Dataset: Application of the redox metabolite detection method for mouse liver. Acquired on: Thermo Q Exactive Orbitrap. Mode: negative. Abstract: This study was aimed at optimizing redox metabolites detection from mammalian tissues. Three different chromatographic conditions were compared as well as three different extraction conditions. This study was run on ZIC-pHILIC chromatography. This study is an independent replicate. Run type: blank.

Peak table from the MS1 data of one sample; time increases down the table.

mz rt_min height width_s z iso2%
478.263 7.47 3.0e4 5 - -
117.929 7.47 2.2e4 54 - -
181.087 7.47 2.0e4 8 - -
288.950 7.47 1.9e4 6 - -
323.169 7.47 1.8e4 14 - -
99.009 7.52 8.7e4 8 - -
144.992 7.52 2.4e4 30 - -
90.028 7.52 2.2e4 11 - -
166.957 7.52 1.6e4 14 - -
125.900 7.55 2.7e4 9 - -
119.050 7.55 2.1e4 80 - -
207.103 7.55 1.8e4 38 - -
206.163 7.55 1.8e4 6 - -
344.854 7.55 1.8e4 11 - -
205.025 7.55 1.7e4 11 - -
724.966 7.57 9.8e4 6 - -
496.274 7.57 7.9e4 3 1 -
324.988 7.57 7.4e4 2 - -
306.985 7.57 6.0e4 5 - -
257.981 7.57 5.4e4 2 - -
364.991 7.57 4.7e4 2 - -
139.999 7.57 4.1e4 6 - -
224.060 7.57 3.9e4 2 - -
512.269 7.57 3.5e4 3 1 -
478.264 7.57 3.5e4 5 - -
298.157 7.57 3.4e4 5 - -
460.253 7.57 3.4e4 3 - -
310.878 7.57 3.2e4 14 - -
163.015 7.57 2.9e4 6 - -
410.966 7.57 2.8e4 5 - -
295.885 7.57 2.5e4 5 - -
179.035 7.57 2.1e4 15 - -
72.993 7.57 2.1e4 6 - -
125.024 7.57 2.0e4 18 - -
344.980 7.57 2.0e4 3 - -
234.933 7.57 1.8e4 17 - -
310.973 7.57 1.7e4 3 - -
131.926 7.57 1.6e4 11 - -
397.227 7.57 1.6e4 5 - -
162.020 7.57 1.6e4 12 - -
192.103 7.60 2.5e4 62 - -
158.935 7.60 2.0e4 6 - -
238.870 7.60 1.9e4 6 - -
139.040 7.60 1.8e4 8 - -
229.144 7.60 1.8e4 14 - -
304.918 7.60 1.7e4 5 - -
116.072 7.62 2.4e4 44 - -
94.030 7.62 1.9e4 20 - -
164.035 7.62 1.9e4 11 - -
235.134 7.62 1.8e4 8 - -
227.129 7.65 2.5e4 8 - -
123.009 7.65 2.3e4 21 - -
168.949 7.65 1.8e4 9 - -
156.955 7.67 2.6e4 9 - -
201.077 7.67 2.3e4 17 - -
166.957 7.67 2.1e4 11 - -
120.045 7.67 2.1e4 30 - -
113.097 7.67 2.1e4 27 - -
114.935 7.67 2.1e4 9 - -
94.978 7.67 2.0e4 9 - -
239.129 7.67 2.0e4 8 - -
138.056 7.67 1.9e4 14 - -
93.001 7.70 2.8e4 39 - -
130.095 7.70 1.8e4 11 - -
306.985 7.72 4.8e4 3 - -
96.977 7.72 9.7e4 5 - -
292.891 7.72 2.6e4 3 - -
114.936 7.72 2.3e4 11 - -
181.087 7.72 2.3e4 14 - -
244.985 7.72 2.2e4 3 - -
310.902 7.72 2.1e4 6 - -
126.092 7.72 1.9e4 38 - -
162.093 7.72 1.6e4 11 - -
259.921 7.72 1.6e4 8 - -
137.061 7.72 1.6e4 12 - -
406.903 7.75 2.0e4 15 - -
77.970 7.75 1.9e4 20 - -
240.059 7.75 1.7e4 8 - -
123.020 7.75 1.6e4 6 - -
136.974 7.75 1.6e4 6 - -
207.139 7.78 2.3e4 29 - -
167.071 7.78 2.1e4 33 - -
99.009 7.80 8.5e4 9 - -
306.985 7.80 4.2e4 3 - -
324.988 7.80 3.7e4 3 - -
140.966 7.80 2.3e4 39 - -
364.991 7.80 2.2e4 3 - -
165.031 7.80 2.0e4 15 - -
460.253 7.80 1.9e4 3 - -
280.983 7.80 1.8e4 6 - -
163.015 7.80 1.6e4 8 - -
478.263 7.83 2.5e4 3 - -
211.145 7.83 2.0e4 26 - -
138.942 7.83 1.8e4 12 - -
168.949 7.83 1.8e4 8 - -
244.906 7.85 4.7e4 74 - -
165.092 7.85 2.5e4 9 - -
98.972 7.85 2.0e4 18 - -
367.359 7.85 1.9e4 8 - -
192.103 7.85 1.8e4 33 - -
358.881 7.85 1.7e4 9 - -
134.973 7.88 4.6e4 83 - -
235.954 7.88 2.6e4 16 - -
197.082 7.88 1.9e4 24 - -
186.115 7.88 1.8e4 12 - -
130.095 7.88 1.8e4 17 - -
234.932 7.88 1.8e4 5 - -
116.935 7.88 1.6e4 9 - -
121.041 7.88 1.6e4 6 - -
169.135 7.90 1.9e4 21 - -
624.971 7.93 8.7e4 4 - -
724.967 7.93 3.5e4 6 - -
306.985 7.93 3.4e4 4 - -
324.988 7.93 2.6e4 6 - -
270.942 7.93 2.6e4 11 - -
167.108 7.93 2.4e4 51 - -
131.926 7.93 2.0e4 12 - -
439.113 7.93 1.9e4 11 - -
128.997 7.93 1.9e4 21 - -
466.988 7.93 1.7e4 14 - -
112.004 7.93 1.6e4 6 - -
225.150 7.95 3.2e4 4 - -
177.041 7.98 9.7e4 11 - -
204.971 7.98 4.9e4 27 - -
155.002 7.98 4.1e4 48 - -
132.982 7.98 4.1e4 20 - -
100.040 7.98 2.5e4 41 - -
92.025 7.98 2.3e4 14 - -
264.925 7.98 2.2e4 11 - -
109.029 7.98 2.0e4 14 - -
178.096 7.98 1.6e4 15 - -
103.999 8.00 3.6e4 80 - -
156.955 8.00 3.0e4 23 - -
107.934 8.00 2.0e4 11 - -
398.873 8.00 1.7e4 5 - -
113.036 8.00 1.7e4 8 - -
250.948 8.00 1.6e4 6 - -
324.988 8.03 4.6e4 5 - -
364.991 8.03 4.5e4 3 - -
306.985 8.03 3.6e4 3 - -
512.269 8.03 3.6e4 3 - -
93.019 8.03 3.3e4 36 - -
257.981 8.03 3.2e4 3 - -
460.253 8.03 3.1e4 5 - -
168.030 8.03 2.5e4 42 - -
125.024 8.03 2.2e4 35 - -
295.885 8.03 2.1e4 5 - -
197.118 8.03 1.9e4 12 - -
123.009 8.03 1.9e4 23 - -
75.045 8.05 2.7e4 48 - -
94.993 8.05 2.3e4 62 - -
140.035 8.05 1.9e4 12 - -
121.066 8.05 1.8e4 23 - -
137.987 8.08 2.6e4 62 - -
114.936 8.08 2.3e4 6 - -
133.014 8.08 2.0e4 18 - -
94.030 8.08 1.8e4 12 - -
201.077 8.08 1.7e4 9 - -
257.239 8.10 1.6e4 18 - -
96.977 8.10 9.4e4 11 - -
172.917 8.10 2.3e4 36 - -
155.947 8.10 1.9e4 11 - -
136.017 8.10 1.8e4 6 - -
239.129 8.10 1.8e4 9 - -
124.040 8.13 2.3e4 47 - -
197.097 8.13 1.9e4 17 - -
298.156 8.15 2.3e4 6 - -
458.237 8.15 1.7e4 4 - -
327.164 8.15 1.6e4 5 - -
166.023 8.15 7.6e4 60 - -
312.172 8.15 7.6e4 5 - -
169.992 8.15 7.1e4 6 - -
134.865 8.15 6.9e4 21 - -
478.264 8.15 6.4e4 3 - -
295.885 8.15 5.4e4 3 - -
280.983 8.15 4.9e4 6 - -
344.980 8.15 4.8e4 2 - -
510.253 8.15 4.8e4 5 - -
340.204 8.15 4.7e4 29 - -
297.883 8.15 4.5e4 3 - -
279.127 8.15 4.5e4 2 - -
494.258 8.15 4.4e4 3 - -
410.966 8.15 4.4e4 3 - -
244.985 8.15 4.1e4 3 - -
310.972 8.15 3.8e4 4 - -
139.999 8.15 3.7e4 8 - -
460.253 8.15 3.3e4 3 - -
416.948 8.15 3.1e4 3 - -
173.046 8.15 3.0e4 8 - -
125.900 8.15 2.9e4 6 - -
136.863 8.15 2.8e4 12 - -
365.975 8.15 2.6e4 4 - -
165.031 8.15 2.6e4 27 - -
166.957 8.15 2.5e4 11 - -
294.135 8.15 2.4e4 5 - -
168.990 8.15 2.3e4 9 - -
213.150 8.15 2.3e4 30 - -
236.096 8.15 2.2e4 6 - -
241.181 8.15 2.1e4 11 - -
207.103 8.15 2.0e4 6 - -
